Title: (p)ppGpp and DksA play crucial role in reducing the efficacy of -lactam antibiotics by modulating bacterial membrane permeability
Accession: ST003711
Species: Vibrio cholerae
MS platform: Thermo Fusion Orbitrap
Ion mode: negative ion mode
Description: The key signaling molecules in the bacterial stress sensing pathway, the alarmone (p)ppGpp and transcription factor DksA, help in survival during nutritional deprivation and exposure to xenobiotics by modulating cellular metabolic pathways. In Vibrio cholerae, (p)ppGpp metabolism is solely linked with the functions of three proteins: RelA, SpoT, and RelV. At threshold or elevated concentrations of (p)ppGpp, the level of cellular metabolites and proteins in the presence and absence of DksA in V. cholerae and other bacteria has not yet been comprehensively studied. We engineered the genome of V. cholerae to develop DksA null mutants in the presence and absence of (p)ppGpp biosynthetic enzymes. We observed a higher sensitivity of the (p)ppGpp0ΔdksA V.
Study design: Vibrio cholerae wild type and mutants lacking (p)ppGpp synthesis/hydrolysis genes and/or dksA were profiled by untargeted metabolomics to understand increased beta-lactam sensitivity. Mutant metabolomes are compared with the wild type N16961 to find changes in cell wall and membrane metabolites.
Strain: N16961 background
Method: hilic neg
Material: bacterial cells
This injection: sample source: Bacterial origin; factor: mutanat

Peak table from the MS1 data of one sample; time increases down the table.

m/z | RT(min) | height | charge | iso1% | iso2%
242.7903 | 2.30 | 2.5e4 | - | - | -
556.4921 | 2.30 | 2.5e4 | - | - | -
83.0249 | 2.30 | 2.4e4 | - | - | -
404.6324 | 2.30 | 2.4e4 | - | - | -
284.8635 | 2.30 | 2.2e4 | - | - | -
240.7932 | 2.30 | 2.1e4 | - | - | -
78.0347 | 2.30 | 2.0e4 | - | - | -
464.5882 | 2.30 | 2.0e4 | - | - | -
436.0015 | 2.30 | 2.0e4 | - | - | -
554.4948 | 2.30 | 1.8e4 | - | - | -
155.9110 | 2.30 | 1.8e4 | - | - | -
117.9285 | 2.30 | 1.7e4 | - | - | -
486.5541 | 2.30 | 1.5e4 | - | - | -
201.1132 | 2.30 | 1.4e4 | - | - | -
320.7174 | 2.30 | 1.4e4 | - | - | -
478.5650 | 2.30 | 1.4e4 | - | - | -
344.0989 | 2.30 | 1.3e4 | - | - | -
685.1740 | 2.30 | 1.3e4 | - | - | -
244.7875 | 2.30 | 1.3e4 | - | - | -
468.5826 | 2.30 | 1.2e4 | - | - | -
412.6215 | 2.30 | 1.2e4 | - | - | -
630.4247 | 2.30 | 1.1e4 | - | - | -
614.4509 | 2.30 | 1.0e4 | - | - | -
300.7490 | 2.30 | 9.7e3 | - | - | -
184.0382 | 2.30 | 9.5e3 | - | - | -
616.4481 | 2.30 | 9.4e3 | - | - | -
708.3521 | 2.30 | 8.7e3 | - | - | -
257.2399 | 2.30 | 8.1e3 | - | - | -
172.0209 | 2.30 | 6.8e3 | - | - | -
462.5911 | 2.30 | 6.2e3 | - | - | -
257.0783 | 2.30 | 6.0e3 | - | - | -
80.9650 | 2.33 | 5.3e4 | - | - | -
406.6296 | 2.33 | 5.1e4 | - | - | -
151.0611 | 2.33 | 4.2e4 | - | - | -
434.0044 | 2.33 | 3.2e4 | - | - | -
410.6242 | 2.33 | 3.1e4 | - | - | -
484.5568 | 2.33 | 3.0e4 | - | - | -
314.7260 | 2.33 | 2.8e4 | - | - | -
200.0234 | 2.33 | 2.8e4 | - | - | -
205.9861 | 2.33 | 2.7e4 | - | - | -
390.6557 | 2.33 | 2.4e4 | - | - | -
262.7589 | 2.33 | 2.1e4 | - | - | -
282.8664 | 2.33 | 2.1e4 | - | - | -
166.8365 | 2.33 | 2.1e4 | - | - | -
466.5854 | 2.33 | 2.1e4 | - | - | -
558.4893 | 2.33 | 2.0e4 | - | - | -
392.6528 | 2.33 | 2.0e4 | - | - | -
540.5182 | 2.33 | 1.5e4 | - | - | -
179.9833 | 2.33 | 1.5e4 | - | - | -
184.9083 | 2.33 | 1.4e4 | - | - | -
632.4220 | 2.33 | 1.4e4 | - | - | -
292.0708 | 2.33 | 1.4e4 | - | - | -
157.9081 | 2.33 | 1.3e4 | - | - | -
509.9342 | 2.33 | 1.2e4 | - | - | -
538.5208 | 2.33 | 1.2e4 | - | - | -
560.4866 | 2.33 | 1.2e4 | - | - | -
338.6890 | 2.33 | 1.2e4 | - | - | -
394.6500 | 2.33 | 1.1e4 | - | - | -
688.3836 | 2.33 | 1.1e4 | - | - | -
706.3545 | 2.33 | 1.0e4 | - | - | -
185.0819 | 2.33 | 1.0e4 | - | - | -
704.3575 | 2.33 | 9.7e3 | - | - | -
238.0723 | 2.33 | 8.4e3 | - | - | -
692.3781 | 2.33 | 8.0e3 | - | - | -
121.9439 | 2.33 | 7.9e3 | - | - | -
544.5128 | 2.33 | 7.4e3 | - | - | -
183.1026 | 2.33 | 7.2e3 | - | - | -
192.9585 | 2.33 | 6.8e3 | - | - | -
150.9803 | 2.33 | 6.7e3 | - | - | -
511.9313 | 2.33 | 6.5e3 | - | - | -
223.0289 | 2.33 | 5.9e3 | - | - | -
71.0137 | 2.36 | 2.7e4 | - | - | -
155.8655 | 2.36 | 2.6e4 | - | - | -
284.0625 | 2.36 | 2.4e4 | - | - | -
201.0255 | 2.36 | 2.0e4 | - | - | -
112.9879 | 2.36 | 1.9e4 | - | - | -
170.0238 | 2.36 | 1.8e4 | - | - | -
166.8605 | 2.36 | 1.4e4 | - | - | -
634.4195 | 2.36 | 8.3e3 | - | - | -
193.8156 | 2.36 | 8.1e3 | - | - | -
686.3858 | 2.36 | 7.2e3 | - | - | -
628.4275 | 2.36 | 7.0e3 | - | - | -
524.5442 | 2.36 | 5.9e3 | - | - | -
170.8546 | 2.36 | 5.3e3 | - | - | -
320.8703 | 2.39 | 5.3e4 | - | - | -
217.0031 | 2.39 | 5.3e4 | - | - | -
199.8050 | 2.39 | 5.3e4 | - | - | -
153.8685 | 2.39 | 4.1e4 | - | - | -
181.0273 | 2.39 | 3.2e4 | - | - | -
302.8993 | 2.39 | 3.2e4 | - | - | -
99.0450 | 2.39 | 2.4e4 | - | - | -
322.8676 | 2.39 | 2.3e4 | - | - | -
143.0349 | 2.39 | 2.2e4 | - | - | -
268.9197 | 2.39 | 2.0e4 | - | - | -
305.8923 | 2.39 | 1.7e4 | - | - | -
171.0429 | 2.39 | 1.2e4 | - | - | -
83.0501 | 2.39 | 1.1e4 | - | - | -
201.8020 | 2.39 | 1.1e4 | - | - | -
183.0243 | 2.39 | 1.1e4 | - | - | -
222.0701 | 2.39 | 7.6e3 | - | - | -
